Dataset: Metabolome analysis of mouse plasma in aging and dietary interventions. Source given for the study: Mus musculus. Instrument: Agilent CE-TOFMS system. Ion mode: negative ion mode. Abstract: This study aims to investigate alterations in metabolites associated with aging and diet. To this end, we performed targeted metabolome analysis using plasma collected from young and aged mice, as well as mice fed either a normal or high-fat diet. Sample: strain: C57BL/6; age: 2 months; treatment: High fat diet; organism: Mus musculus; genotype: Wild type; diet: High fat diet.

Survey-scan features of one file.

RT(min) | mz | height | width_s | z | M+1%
12.60 | 118.015 | 1.8e3 | 4 | - | -
12.62 | 91.038 | 3.2e3 | 3 | - | -
12.62 | 77.023 | 2.2e3 | 5 | - | -
12.62 | 121.887 | 1.4e3 | 7 | - | -
12.63 | 120.574 | 3.4e3 | 5 | - | -
12.63 | 194.989 | 2.9e3 | 7 | - | -
12.63 | 65.999 | 1.7e3 | 21 | - | -
12.64 | 120.971 | 2.4e3 | 8 | - | -
12.64 | 61.436 | 1.8e3 | 6 | - | -
12.65 | 60.818 | 2.7e3 | 5 | - | -
12.66 | 58.687 | 4.1e3 | 3 | - | -
12.66 | 60.899 | 2.6e3 | 5 | - | -
12.66 | 344.977 | 1.6e3 | 163 | - | -
12.68 | 61.481 | 1.7e3 | 5 | - | -
12.68 | 121.785 | 1.4e3 | 3 | - | -
12.69 | 121.368 | 1.9e3 | 7 | - | -
12.69 | 77.022 | 1.7e3 | 7 | - | -
12.70 | 120.562 | 3.7e3 | 5 | - | -
12.70 | 118.047 | 1.9e3 | 4 | - | -
12.71 | 59.913 | 8.0e3 | 6 | - | -
12.71 | 119.936 | 7.2e3 | 6 | - | -
12.71 | 58.941 | 4.6e3 | 5 | - | -
12.71 | 120.530 | 3.8e3 | 7 | - | -
12.72 | 58.967 | 4.5e3 | 3 | - | -
12.72 | 60.650 | 3.4e3 | 7 | - | -
12.72 | 92.437 | 2.3e3 | 6 | - | -
12.72 | 121.509 | 1.7e3 | 10 | - | -
12.75 | 60.166 | 7.0e3 | 41 | - | -
12.75 | 92.190 | 4.8e3 | 14 | - | -
12.75 | 120.600 | 3.4e3 | 8 | - | -
12.75 | 123.993 | 2.0e3 | 19 | - | -
12.76 | 60.148 | 7.3e3 | 10 | - | -
12.76 | 58.972 | 4.1e3 | 5 | - | -
12.76 | 58.767 | 4.0e3 | 4 | - | -
12.78 | 61.217 | 2.3e3 | 6 | - | -
12.78 | 118.407 | 2.1e3 | 5 | - | -
12.79 | 59.841 | 9.1e3 | 7 | - | -
12.79 | 60.681 | 3.4e3 | 5 | - | -
12.79 | 118.514 | 1.9e3 | 7 | - | -
12.79 | 152.064 | 1.7e3 | 3 | - | -
12.79 | 118.730 | 1.6e3 | 5 | - | -
12.80 | 194.984 | 2.7e3 | 16 | - | -
12.82 | 61.112 | 2.5e3 | 6 | - | -
12.83 | 118.546 | 1.8e3 | 6 | - | -
12.83 | 61.591 | 1.8e3 | 5 | - | -
12.84 | 120.236 | 5.5e3 | 5 | - | -
12.84 | 61.090 | 3.0e3 | 12 | - | -
12.84 | 294.982 | 2.1e3 | 255 | - | -
12.84 | 106.021 | 1.9e3 | 65 | - | -
12.85 | 121.483 | 1.7e3 | 7 | - | -
12.85 | 121.753 | 1.5e3 | 6 | - | -
12.86 | 60.799 | 3.0e3 | 10 | - | -
12.86 | 60.922 | 2.6e3 | 3 | - | -
12.88 | 123.988 | 2.0e3 | 3 | - | -
12.89 | 92.313 | 3.2e3 | 6 | - | -
12.89 | 118.927 | 1.8e3 | 7 | - | -
12.90 | 92.133 | 1.1e4 | 12 | - | -
12.90 | 118.249 | 1.8e3 | 7 | - | -
12.90 | 61.463 | 1.8e3 | 9 | - | -
12.90 | 72.993 | 1.4e3 | 27 | - | -
12.91 | 60.618 | 3.3e3 | 5 | - | -
12.92 | 120.363 | 4.7e3 | 7 | - | -
12.93 | 144.996 | 2.4e3 | 35 | - | -
12.94 | 118.337 | 1.8e3 | 4 | - | -
12.94 | 150.048 | 1.6e3 | 22 | - | -
12.95 | 58.883 | 4.2e3 | 4 | - | -
12.95 | 58.865 | 4.2e3 | 9 | - | -
12.95 | 60.845 | 2.6e3 | 6 | - | -
12.95 | 118.451 | 1.8e3 | 9 | - | -
12.95 | 123.993 | 1.7e3 | 5 | - | -
12.97 | 58.546 | 3.2e3 | 5 | - | -
12.97 | 61.600 | 1.6e3 | 7 | - | -
12.97 | 61.829 | 1.4e3 | 10 | - | -
12.98 | 58.847 | 4.2e3 | 6 | - | -
12.99 | 59.769 | 1.1e4 | 7 | - | -
12.99 | 92.313 | 3.3e3 | 8 | - | -
13.00 | 171.008 | 8.9e3 | 4 | - | -
13.00 | 194.989 | 2.8e3 | 5 | - | -
13.00 | 118.933 | 1.8e3 | 5 | - | -
13.01 | 94.018 | 4.0e3 | 9 | - | -
13.02 | 60.772 | 2.9e3 | 5 | - | -
13.02 | 123.990 | 1.8e3 | 11 | - | -
13.03 | 60.184 | 6.9e3 | 9 | - | -
13.03 | 58.967 | 4.5e3 | 5 | - | -
13.03 | 124.031 | 1.7e3 | 4 | - | -
13.04 | 92.162 | 5.6e3 | 9 | - | -
13.04 | 61.089 | 3.1e3 | 7 | - | -
13.05 | 120.677 | 3.1e3 | 7 | - | -
13.05 | 94.991 | 2.2e3 | 53 | - | -
13.05 | 61.696 | 1.6e3 | 5 | - | -
13.07 | 60.337 | 5.0e3 | 3 | - | -
13.07 | 187.100 | 4.6e3 | 4 | - | -
13.07 | 120.498 | 3.8e3 | 3 | - | -
13.07 | 194.984 | 2.8e3 | 19 | - | -
13.08 | 59.913 | 8.1e3 | 3 | - | -
13.08 | 106.021 | 1.9e3 | 25 | - | -
13.08 | 121.458 | 1.8e3 | 5 | - | -
13.09 | 59.940 | 7.6e3 | 10 | - | -
13.09 | 137.047 | 2.1e3 | 57 | - | -
13.09 | 152.059 | 1.8e3 | 18 | - | -
